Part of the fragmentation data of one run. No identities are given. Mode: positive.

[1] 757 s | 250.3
1) 57.7	228
2) 65.7	74
3) 77.6	89
4) 112.3	96
5) 114.3	107
6) 115.3	926
7) 116.3	155
8) 126.2	84
9) 128.2	274
10) 141.2	403
11) 142.2	248
12) 152.1	173
13) 153.1	279
14) 154.1	312
15) 155.1	107
16) 158.1	295
17) 169.0	159
18) 170.0	376
19) 171.0	266
20) 181.0	113
21) 185.0	999
22) 186.0	146

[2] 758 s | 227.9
1) 55.8	184
2) 65.7	111
3) 67.7	192
4) 69.7	272
5) 79.6	99
6) 81.6	261
7) 81.6	70
8) 83.6	334
9) 85.6	77
10) 91.5	70
11) 95.5	999
12) 97.5	241
13) 109.4	553
14) 119.3	115
15) 123.3	110
16) 137.2	127
17) 146.0	89
18) 149.2	93
19) 151.1	82
20) 165.1	76
21) 175.1	102
22) 211.8	77

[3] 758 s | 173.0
1) 67.7	72
2) 69.7	60
3) 71.7	74
4) 77.6	166
5) 79.6	55
6) 85.6	55
7) 88.5	58
8) 91.5	58
9) 91.5	66
10) 106.4	94
11) 115.3	68
12) 117.3	241
13) 117.3	94
14) 118.3	55
15) 127.3	100
16) 128.2	57
17) 132.2	77
18) 143.1	74
19) 145.1	62
20) 158.1	106
21) 171.0	57
22) 173.0	999

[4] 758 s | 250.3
1) 57.7	276
2) 65.7	120
3) 67.7	97
4) 69.7	95
5) 71.6	84
6) 89.5	194
7) 113.3	114
8) 115.3	999
9) 116.3	112
10) 128.2	213
11) 141.2	386
12) 142.2	91
13) 150.1	112
14) 152.1	329
15) 153.1	379
16) 154.1	352
17) 155.1	187
18) 158.1	156
19) 169.0	312
20) 170.0	737
21) 171.0	165
22) 185.0	952

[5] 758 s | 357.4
1) 57.8	166
2) 60.8	131
3) 70.7	522
4) 72.7	237
5) 85.5	122
6) 85.6	115
7) 112.4	250
8) 114.4	109
9) 115.4	122
10) 116.3	307
11) 121.3	109
12) 134.2	122
13) 153.1	150
14) 158.1	388
15) 159.1	109
16) 175.0	669
17) 183.0	170
18) 206.9	138
19) 274.8	202
20) 298.1	170
21) 340.3	202
22) 357.4	999

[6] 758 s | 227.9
1) 55.8	236
2) 67.7	415
3) 69.7	174
4) 70.7	76
5) 71.7	79
6) 77.6	90
7) 81.6	513
8) 83.6	448
9) 85.6	79
10) 93.5	157
11) 95.5	999
12) 97.5	230
13) 109.4	547
14) 123.3	297
15) 133.2	190
16) 135.2	73
17) 147.2	83
18) 149.2	100
19) 175.1	115
20) 185.0	114
21) 193.0	100
22) 211.8	75

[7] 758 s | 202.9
1) 51.8	99
2) 76.6	60
3) 77.6	146
4) 90.5	69
5) 95.5	57
6) 103.4	73
7) 103.4	58
8) 104.4	47
9) 104.4	93
10) 105.4	152
11) 115.3	60
12) 128.2	66
13) 130.2	60
14) 130.2	148
15) 135.2	79
16) 140.1	86
17) 141.2	71
18) 155.1	75
19) 157.1	99
20) 173.0	73
21) 184.9	999
22) 202.9	409

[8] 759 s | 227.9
1) 55.8	696
2) 56.8	167
3) 67.7	579
4) 69.7	227
5) 81.6	470
6) 82.6	85
7) 83.6	636
8) 95.5	999
9) 96.5	196
10) 97.5	107
11) 97.5	416
12) 107.4	170
13) 109.4	691
14) 111.4	136
15) 133.2	152
16) 137.2	99
17) 151.2	235
18) 163.9	107
19) 175.1	130
20) 183.0	72
21) 193.0	136
22) 227.9	92

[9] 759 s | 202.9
1) 51.8	60
2) 77.6	53
3) 77.6	34
4) 82.6	53
5) 91.5	35
6) 92.5	49
7) 102.4	77
8) 102.4	54
9) 103.4	133
10) 105.4	39
11) 118.3	59
12) 130.2	47
13) 130.2	39
14) 130.2	40
15) 131.2	34
16) 156.1	42
17) 161.1	34
18) 184.9	999
19) 185.0	38
20) 185.9	117
21) 188.9	43
22) 202.9	203

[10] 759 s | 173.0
1) 63.7	63
2) 68.7	40
3) 77.6	158
4) 78.0	25
5) 90.4	58
6) 91.5	75
7) 103.4	77
8) 104.4	54
9) 106.4	88
10) 107.4	46
11) 109.4	179
12) 115.3	65
13) 117.3	77
14) 130.2	70
15) 130.3	61
16) 131.2	125
17) 136.7	37
18) 144.1	42
19) 152.1	37
20) 158.1	81
21) 172.9	28
22) 173.0	999

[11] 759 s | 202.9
1) 77.6	92
2) 102.4	34
3) 105.9	34
4) 130.2	36
5) 158.1	34
6) 184.9	999
7) 185.9	138
8) 202.9	38
9) 202.9	357

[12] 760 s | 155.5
1) 53.8	127
2) 57.7	117
3) 58.7	117
4) 63.7	317
5) 65.7	138
6) 72.6	127
7) 72.6	138
8) 73.6	248
9) 73.6	186
10) 74.6	127
11) 77.6	134
12) 89.5	152
13) 103.4	131
14) 105.4	121
15) 115.3	999
16) 117.3	134
17) 142.2	145
18) 151.1	100
19) 151.1	93
20) 152.1	96
21) 153.1	231

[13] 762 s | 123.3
1) 51.8	203
2) 77.6	121
3) 78.6	118
4) 79.6	135
5) 79.6	121
6) 80.6	171
7) 80.7	54
8) 82.1	178
9) 105.4	153
10) 106.3	50
11) 110.3	107
12) 123.3	999
13) 123.3	121

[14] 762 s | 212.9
1) 70.7	93
2) 79.6	40
3) 83.5	63
4) 89.4	60
5) 99.5	118
6) 125.2	70
7) 125.3	65
8) 141.1	113
9) 144.1	73
10) 144.2	100
11) 155.1	65
12) 167.0	45
13) 169.0	999
14) 170.0	253
15) 177.0	80
16) 197.9	178
17) 198.9	176
18) 212.9	786
19) 212.9	68

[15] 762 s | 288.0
1) 85.6	146
2) 93.5	125
3) 93.5	103
4) 105.4	137
5) 105.4	152
6) 116.3	115
7) 120.3	106
8) 130.2	264
9) 131.2	97
10) 158.1	167
11) 159.1	452
12) 160.0	185
13) 167.0	106
14) 169.0	109
15) 172.0	210
16) 183.9	437
17) 184.9	118
18) 197.9	216
19) 206.9	109
20) 269.9	999
21) 270.9	112
22) 288.0	325

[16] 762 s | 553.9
1) 69.7	109
2) 70.7	384
3) 101.5	124
4) 116.3	112
5) 135.1	139
6) 139.2	89
7) 140.2	92
8) 141.1	69
9) 147.1	67
10) 167.0	999
11) 168.0	64
12) 185.9	72
13) 243.9	151
14) 279.9	617
15) 280.9	154
16) 281.9	82
17) 308.0	488
18) 309.0	131
19) 316.8	77
20) 348.7	94
21) 425.9	84
22) 448.8	87

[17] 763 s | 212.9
1) 62.8	103
2) 70.7	72
3) 82.6	103
4) 93.5	55
5) 127.3	53
6) 139.2	61
7) 141.1	118
8) 143.1	101
9) 143.2	95
10) 144.1	57
11) 144.2	69
12) 167.0	55
13) 169.0	208
14) 170.0	40
15) 170.0	172
16) 184.9	40
17) 197.9	208
18) 199.9	29
19) 212.8	65
20) 212.9	999

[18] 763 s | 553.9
1) 70.7	75
2) 100.4	65
3) 116.3	61
4) 133.2	77
5) 157.0	93
6) 167.0	999
7) 168.0	59
8) 174.0	75
9) 184.9	200
10) 185.9	89
11) 194.9	202
12) 243.9	408
13) 244.9	75
14) 279.9	390
15) 280.9	99
16) 281.9	79
17) 288.9	69
18) 298.9	87
19) 308.0	468
20) 309.0	57
21) 451.3	87
22) 551.9	57

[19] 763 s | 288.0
1) 91.5	81
2) 105.4	83
3) 111.4	81
4) 114.3	106
5) 130.2	91
6) 145.1	128
7) 146.1	93
8) 159.1	481
9) 160.1	101
10) 161.1	130
11) 167.0	88
12) 168.0	123
13) 172.0	366
14) 175.0	91
15) 182.9	238
16) 183.9	189
17) 184.9	96
18) 186.9	83
19) 225.3	91
20) 269.9	999
21) 270.9	358
22) 288.0	312

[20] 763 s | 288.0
1) 91.5	77
2) 110.4	96
3) 115.3	113
4) 121.2	115
5) 121.3	74
6) 127.1	84
7) 132.2	93
8) 144.1	103
9) 146.1	79
10) 159.1	762
11) 160.0	165
12) 167.0	93
13) 167.0	101
14) 172.0	319
15) 182.9	117
16) 183.9	139
17) 184.9	103
18) 186.0	89
19) 197.9	79
20) 269.9	999
21) 270.9	204
22) 288.0	905

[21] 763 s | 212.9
1) 67.7	113
2) 91.5	106
3) 97.5	68
4) 98.4	178
5) 102.4	106
6) 115.3	99
7) 130.2	198
8) 140.2	96
9) 144.2	195
10) 152.2	103
11) 155.0	62
12) 155.1	154
13) 169.0	633
14) 170.0	315
15) 171.0	68
16) 183.2	55
17) 197.9	517
18) 212.9	999

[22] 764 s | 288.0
1) 68.7	118
2) 81.6	110
3) 91.5	101
4) 107.4	101
5) 116.3	96
6) 121.2	118
7) 130.2	104
8) 131.2	129
9) 140.2	129
10) 142.2	85
11) 153.2	115
12) 159.1	421
13) 160.1	99
14) 172.0	375
15) 173.0	175
16) 191.0	101
17) 197.9	219
18) 207.8	150
19) 228.7	104
20) 269.9	999
21) 270.9	118
22) 288.0	427

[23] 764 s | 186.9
1) 77.6	133
2) 85.5	42
3) 85.6	35
4) 90.5	34
5) 93.5	31
6) 98.4	31
7) 99.5	35
8) 102.4	44
9) 105.4	57
10) 115.3	63
11) 118.3	53
12) 127.3	38
13) 129.2	32
14) 130.2	50
15) 133.2	37
16) 136.2	38
17) 137.2	35
18) 140.2	30
19) 143.2	34
20) 144.1	29
21) 145.1	54
22) 186.9	999

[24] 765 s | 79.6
1) 47.8	137
2) 48.8	70
3) 60.7	54
4) 61.7	100
5) 62.7	122
6) 63.7	48
7) 64.7	999
8) 65.3	30
9) 69.2	52
10) 79.6	363

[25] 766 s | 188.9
1) 57.8	30
2) 63.7	31
3) 65.7	33
4) 85.6	42
5) 91.5	51
6) 92.5	38
7) 106.4	69
8) 116.3	68
9) 117.3	43
10) 118.3	64
11) 119.3	35
12) 127.2	32
13) 128.2	42
14) 147.0	32
15) 155.1	42
16) 161.1	29
17) 169.0	55
18) 170.9	30
19) 171.0	344
20) 172.0	51
21) 188.9	30
22) 188.9	999

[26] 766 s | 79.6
1) 46.8	43
2) 47.8	148
3) 49.8	53
4) 61.2	60
5) 62.7	53
6) 63.7	80
7) 64.7	999
8) 70.2	69
9) 79.6	121

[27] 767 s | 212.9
1) 71.7	112
2) 84.6	112
3) 98.4	106
4) 115.3	140
5) 116.3	164
6) 118.3	112
7) 119.3	136
8) 125.3	119
9) 143.1	112
10) 144.1	191
11) 144.2	123
12) 144.3	106
13) 152.1	112
14) 156.1	99
15) 167.0	106
16) 169.0	774
17) 170.0	419
18) 170.8	99
19) 184.0	150
20) 197.9	491
21) 212.9	999
22) 213.2	130

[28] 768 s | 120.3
1) 61.7	348
2) 65.7	160
3) 78.6	111
4) 79.6	999
5) 89.5	115
6) 92.5	689
7) 93.5	185
8) 105.4	49
9) 120.3	198

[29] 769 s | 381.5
1) 53.8	121
2) 64.7	98
3) 77.6	126
4) 91.5	85
5) 105.4	999
6) 106.4	93
7) 120.3	54
8) 160.0	129
9) 169.0	139
10) 178.0	93
11) 205.8	93
12) 211.9	75
13) 216.9	72
14) 230.9	229
15) 258.9	106
16) 262.9	80
17) 272.9	108
18) 279.9	70
19) 302.0	75
20) 320.1	67
21) 349.3	64
22) 381.5	64

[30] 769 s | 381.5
1) 77.6	324
2) 77.7	86
3) 84.6	47
4) 86.6	58
5) 89.6	79
6) 105.4	999
7) 106.3	64
8) 108.4	56
9) 119.8	92
10) 141.2	81
11) 146.1	163
12) 163.0	79
13) 167.0	51
14) 182.0	51
15) 230.9	39
16) 265.9	56
17) 272.9	49
18) 294.7	41
19) 309.4	64
20) 344.1	30
21) 381.5	122
22) 381.5	39

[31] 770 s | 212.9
1) 67.7	108
2) 71.6	123
3) 102.4	150
4) 116.3	120
5) 117.3	131
6) 125.3	147
7) 127.2	166
8) 140.1	58
9) 143.2	85
10) 144.2	93
11) 154.1	154
12) 155.1	81
13) 167.0	127
14) 168.0	131
15) 169.0	509
16) 169.0	54
17) 170.0	586
18) 171.0	108
19) 195.9	104
20) 197.9	652
21) 212.9	999

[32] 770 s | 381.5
1) 70.7	86
2) 84.6	56
3) 86.6	84
4) 105.4	999
5) 105.4	154
6) 106.4	52
7) 132.2	81
8) 160.0	75
9) 162.0	63
10) 163.0	102
11) 167.0	72
12) 180.8	95
13) 181.9	72
14) 223.8	59
15) 232.9	56
16) 243.9	61
17) 249.8	72
18) 259.7	54
19) 262.9	84
20) 342.1	79
21) 381.5	122
22) 381.5	59

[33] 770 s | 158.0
1) 56.7	298
2) 61.7	134
3) 65.7	100
4) 71.6	112
5) 71.7	83
6) 73.6	711
7) 74.6	117
8) 77.6	95
9) 87.5	100
10) 89.5	110
11) 101.3	68
12) 101.4	71
13) 104.4	105
14) 107.3	259
15) 117.2	999
16) 125.2	88
17) 139.1	127
18) 143.2	51
19) 146.0	93
20) 158.0	76
21) 158.1	107
22) 158.1	88

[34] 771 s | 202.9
1) 63.7	45
2) 77.6	56
3) 82.6	36
4) 97.5	42
5) 98.5	37
6) 115.3	31
7) 119.3	36
8) 120.3	38
9) 130.2	30
10) 130.2	67
11) 137.2	37
12) 143.2	32
13) 156.1	33
14) 162.9	30
15) 166.0	30
16) 181.6	39
17) 184.9	999
18) 185.9	108
19) 185.9	31
20) 202.9	643

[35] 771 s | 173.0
1) 68.7	103
2) 77.6	130
3) 81.6	80
4) 83.6	63
5) 88.5	76
6) 91.5	63
7) 91.5	176
8) 104.4	74
9) 106.4	81
10) 109.4	62
11) 118.3	101
12) 128.3	67
13) 129.2	89
14) 129.2	89
15) 130.2	74
16) 132.2	78
17) 135.1	47
18) 143.2	63
19) 144.1	177
20) 144.2	90
21) 145.1	56
22) 173.0	999

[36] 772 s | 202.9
1) 66.7	107
2) 77.6	186
3) 92.5	52
4) 103.4	63
5) 105.4	52
6) 107.4	93
7) 109.3	57
8) 118.3	89
9) 118.3	75
10) 121.1	59
11) 128.3	71
12) 129.3	79
13) 130.2	71
14) 140.1	65
15) 141.1	111
16) 146.1	79
17) 148.0	109
18) 155.1	113
19) 183.9	69
20) 184.9	999
21) 185.9	103
22) 202.9	363

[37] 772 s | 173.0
1) 63.7	40
2) 67.7	68
3) 77.6	102
4) 89.5	30
5) 89.5	39
6) 91.5	33
7) 95.5	30
8) 98.4	34
9) 105.4	138
10) 116.4	35
11) 117.3	44
12) 118.3	41
13) 119.2	44
14) 119.3	38
15) 127.3	38
16) 130.2	44
17) 132.2	41
18) 135.1	26
19) 144.1	76
20) 144.2	57
21) 150.1	38
22) 173.0	999

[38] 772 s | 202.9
1) 51.8	88
2) 69.7	65
3) 77.6	80
4) 82.6	49
5) 83.6	73
6) 102.4	54
7) 102.5	67
8) 103.4	52
9) 103.4	41
10) 128.2	37
11) 129.2	49
12) 130.2	174
13) 131.2	63
14) 133.7	60
15) 143.2	63
16) 155.1	54
17) 156.1	37
18) 183.9	107
19) 184.9	999
20) 202.9	599

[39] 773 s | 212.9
1) 57.7	48
2) 85.5	89
3) 86.6	107
4) 102.4	91
5) 105.4	99
6) 117.3	56
7) 125.3	107
8) 127.3	58
9) 143.2	94
10) 144.2	84
11) 154.2	101
12) 155.1	61
13) 159.1	129
14) 169.0	852
15) 170.0	162
16) 171.0	84
17) 185.0	56
18) 193.9	63
19) 197.9	378
20) 212.9	999
21) 212.9	51

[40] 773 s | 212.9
1) 71.7	74
2) 85.5	291
3) 93.5	82
4) 116.3	108
5) 118.3	74
6) 121.3	93
7) 128.2	76
8) 130.2	110
9) 141.6	113
10) 143.2	82
11) 144.2	88
12) 153.0	119
13) 155.1	314
14) 156.0	116
15) 168.9	48
16) 169.0	490
17) 170.0	379
18) 171.0	159
19) 184.9	82
20) 197.9	402
21) 212.9	999
22) 212.9	108

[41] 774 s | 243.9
1) 70.7	61
2) 120.3	37
3) 126.3	23
4) 130.2	81
5) 158.1	154
6) 159.1	243
7) 159.9	29
8) 167.1	47
9) 172.0	302
10) 184.9	43
11) 186.9	67
12) 208.7	35
13) 214.9	50
14) 216.9	26
15) 243.9	999

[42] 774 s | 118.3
1) 55.8	124
2) 56.8	134
3) 57.8	58
4) 58.8	74
5) 60.8	53
6) 72.7	999
7) 73.7	48
8) 79.6	60
9) 83.6	69
10) 118.3	72

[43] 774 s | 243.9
1) 84.6	16
2) 86.5	25
3) 96.5	21
4) 97.5	19
5) 110.4	20
6) 120.3	34
7) 120.3	18
8) 130.2	54
9) 131.2	19
10) 144.2	22
11) 145.1	21
12) 151.2	16
13) 154.1	18
14) 158.1	58
15) 159.1	170
16) 160.1	25
17) 167.0	16
18) 172.0	127
19) 173.0	42
20) 185.0	17
21) 216.7	16
22) 243.9	999

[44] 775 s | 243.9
1) 61.8	17
2) 68.7	18
3) 77.6	12
4) 92.5	13
5) 93.5	12
6) 103.4	14
7) 105.4	14
8) 120.3	30
9) 120.3	14
10) 128.2	12
11) 130.2	87
12) 143.2	21
13) 144.1	17
14) 158.1	25
15) 159.1	201
16) 160.1	43
17) 163.1	14
18) 172.0	159
19) 173.0	17
20) 176.0	17
21) 221.4	14
22) 243.9	999

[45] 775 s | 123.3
1) 65.7	73
2) 71.2	108
3) 78.6	227
4) 79.6	54
5) 79.6	83
6) 80.6	359
7) 94.5	69
8) 96.5	106
9) 104.4	98
10) 105.4	96
11) 105.4	288
12) 106.4	215
13) 110.3	98
14) 123.3	999

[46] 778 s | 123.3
1) 45.9	131
2) 53.8	135
3) 73.6	102
4) 78.6	241
5) 80.6	346
6) 96.5	106
7) 99.2	69
8) 105.4	248
9) 105.4	372
10) 106.4	142
11) 106.4	55
12) 107.4	62
13) 123.3	999
14) 123.3	84

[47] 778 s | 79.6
1) 47.8	61
2) 48.8	43
3) 52.3	36
4) 61.8	124
5) 62.8	83
6) 63.7	56
7) 64.2	30
8) 64.7	999
9) 65.7	43
10) 65.7	31
11) 66.2	73
12) 79.6	41
13) 79.6	378

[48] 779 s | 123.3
1) 51.8	142
2) 73.6	133
3) 78.6	56
4) 79.6	74
5) 80.6	205
6) 105.4	83
7) 105.4	194
8) 106.4	45
9) 106.4	81
10) 107.4	36
11) 123.3	999

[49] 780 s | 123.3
1) 52.8	118
2) 56.7	79
3) 61.7	120
4) 77.6	102
5) 78.6	81
6) 79.6	120
7) 80.6	447
8) 84.6	87
9) 104.4	118
10) 105.4	98
11) 105.4	303
12) 106.4	96
13) 123.3	999

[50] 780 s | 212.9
1) 79.6	66
2) 89.4	101
3) 116.3	69
4) 130.2	88
5) 138.2	108
6) 144.2	211
7) 169.0	481
8) 170.0	518
9) 171.0	66
10) 194.9	64
11) 197.9	518
12) 200.4	44
13) 212.9	999
14) 212.9	79

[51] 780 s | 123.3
1) 51.8	112
2) 77.6	215
3) 78.6	500
4) 79.6	102
5) 79.6	96
6) 80.6	643
7) 82.5	202
8) 96.5	93
9) 103.4	106
10) 105.4	407
11) 110.3	141
12) 123.2	163
13) 123.2	106
14) 123.3	999
15) 123.3	230

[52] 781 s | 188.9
1) 71.7	30
2) 79.6	42
3) 89.5	49
4) 91.5	64
5) 104.4	32
6) 106.4	46
7) 116.3	64
8) 117.3	54
9) 118.3	111
10) 119.3	32
11) 126.2	32
12) 130.2	30
13) 132.2	27
14) 132.2	29
15) 143.2	67
16) 144.2	52
17) 154.1	28
18) 156.1	30
19) 169.0	118
20) 171.0	523
21) 172.0	66
22) 188.9	999

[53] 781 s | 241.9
1) 55.8	70
2) 78.6	43
3) 85.6	57
4) 105.4	74
5) 129.2	45
6) 145.1	42
7) 154.1	52
8) 156.1	87
9) 159.1	167
10) 160.1	37
11) 161.0	33
12) 167.0	130
13) 168.0	182
14) 170.0	42
15) 172.0	77
16) 173.0	47
17) 182.9	53
18) 183.9	850
19) 184.9	132
20) 187.0	28
21) 196.9	55
22) 241.9	999

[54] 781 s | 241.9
1) 72.7	66
2) 85.5	54
3) 90.5	62
4) 95.5	53
5) 104.4	64
6) 105.4	122
7) 116.3	61
8) 117.3	56
9) 136.2	62
10) 137.2	53
11) 140.1	87
12) 158.0	71
13) 159.1	84
14) 167.0	153
15) 168.0	182
16) 170.9	89
17) 172.0	195
18) 183.9	999
19) 184.9	245
20) 186.0	100
21) 192.9	87
22) 241.9	986

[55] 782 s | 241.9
1) 68.7	37
2) 105.4	54
3) 117.3	44
4) 129.2	79
5) 130.2	35
6) 145.1	44
7) 154.1	55
8) 156.1	76
9) 159.1	94
10) 166.0	59
11) 167.0	59
12) 168.0	148
13) 169.0	39
14) 170.0	44
15) 172.0	98
16) 181.9	45
17) 182.9	151
18) 183.9	690
19) 184.9	97
20) 185.9	60
21) 197.9	30
22) 241.9	999

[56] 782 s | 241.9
1) 105.4	24
2) 129.2	17
3) 130.2	23
4) 131.2	15
5) 155.1	15
6) 156.1	26
7) 159.1	66
8) 167.0	39
9) 168.0	93
10) 172.0	59
11) 182.9	85
12) 183.9	477
13) 184.9	156
14) 186.0	35
15) 241.9	999

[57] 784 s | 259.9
1) 67.7	98
2) 81.5	104
3) 86.6	93
4) 103.4	111
5) 116.3	189
6) 130.2	160
7) 131.2	83
8) 144.2	80
9) 146.1	357
10) 146.1	135
11) 147.1	98
12) 154.1	124
13) 158.0	114
14) 158.1	106
15) 159.1	269
16) 162.0	145
17) 162.0	135
18) 172.0	300
19) 182.9	93
20) 186.0	150
21) 251.7	93
22) 259.9	999

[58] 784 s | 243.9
1) 68.7	17
2) 92.5	12
3) 92.5	13
4) 120.3	59
5) 130.2	166
6) 131.2	12
7) 144.1	44
8) 145.1	15
9) 158.1	66
10) 159.1	329
11) 160.0	37
12) 172.0	164
13) 173.0	23
14) 183.9	13
15) 184.9	34
16) 185.9	11
17) 243.9	999

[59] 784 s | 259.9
1) 57.8	95
2) 92.5	93
3) 104.4	59
4) 113.4	62
5) 117.3	51
6) 120.3	100
7) 130.2	59
8) 145.2	51
9) 146.1	127
10) 159.1	312
11) 161.0	38
12) 162.0	44
13) 164.9	76
14) 172.0	61
15) 175.0	38
16) 182.8	36
17) 184.9	44
18) 186.0	132
19) 259.9	47
20) 259.9	999

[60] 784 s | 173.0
1) 55.8	71
2) 63.7	58
3) 68.7	58
4) 77.6	117
5) 78.6	30
6) 81.6	40
7) 90.4	34
8) 91.5	70
9) 104.4	48
10) 105.4	41
11) 106.4	29
12) 117.3	154
13) 117.3	47
14) 118.3	52
15) 131.2	32
16) 132.2	48
17) 144.1	110
18) 145.1	47
19) 152.1	49
20) 154.1	45
21) 161.0	29
22) 173.0	999

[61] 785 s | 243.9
1) 120.3	26
2) 130.2	78
3) 144.1	17
4) 145.1	8
5) 158.1	16
6) 159.1	189
7) 160.1	25
8) 172.0	105
9) 173.0	10
10) 184.9	7
11) 243.9	999

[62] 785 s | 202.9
1) 54.8	55
2) 57.8	46
3) 77.6	58
4) 90.5	58
5) 92.5	52
6) 105.4	78
7) 118.3	69
8) 130.2	120
9) 144.1	37
10) 145.1	35
11) 147.1	48
12) 156.1	40
13) 157.1	61
14) 157.1	54
15) 161.0	55
16) 175.0	61
17) 183.9	43
18) 184.9	999
19) 185.9	35
20) 185.9	108
21) 193.9	35
22) 202.9	423

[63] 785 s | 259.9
1) 57.8	137
2) 79.6	140
3) 93.5	70
4) 108.3	119
5) 121.3	73
6) 128.2	104
7) 130.2	271
8) 144.1	100
9) 146.1	155
10) 147.1	43
11) 158.1	353
12) 159.1	155
13) 162.0	52
14) 172.0	177
15) 175.0	94
16) 185.9	55
17) 186.0	201
18) 198.9	128
19) 219.9	97
20) 259.9	999

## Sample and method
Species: Pseudomonas aeruginosa
Instrument: timsTOF Pro
Method: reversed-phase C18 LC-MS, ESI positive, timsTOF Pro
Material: bacterial cell pellet
Time: grown to OD600 about 2
Strain: isolate MHH16050
Medium: LB medium
Extract: methanol
Dataset: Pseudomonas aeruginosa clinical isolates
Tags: Pseudomonas aeruginosa
Repository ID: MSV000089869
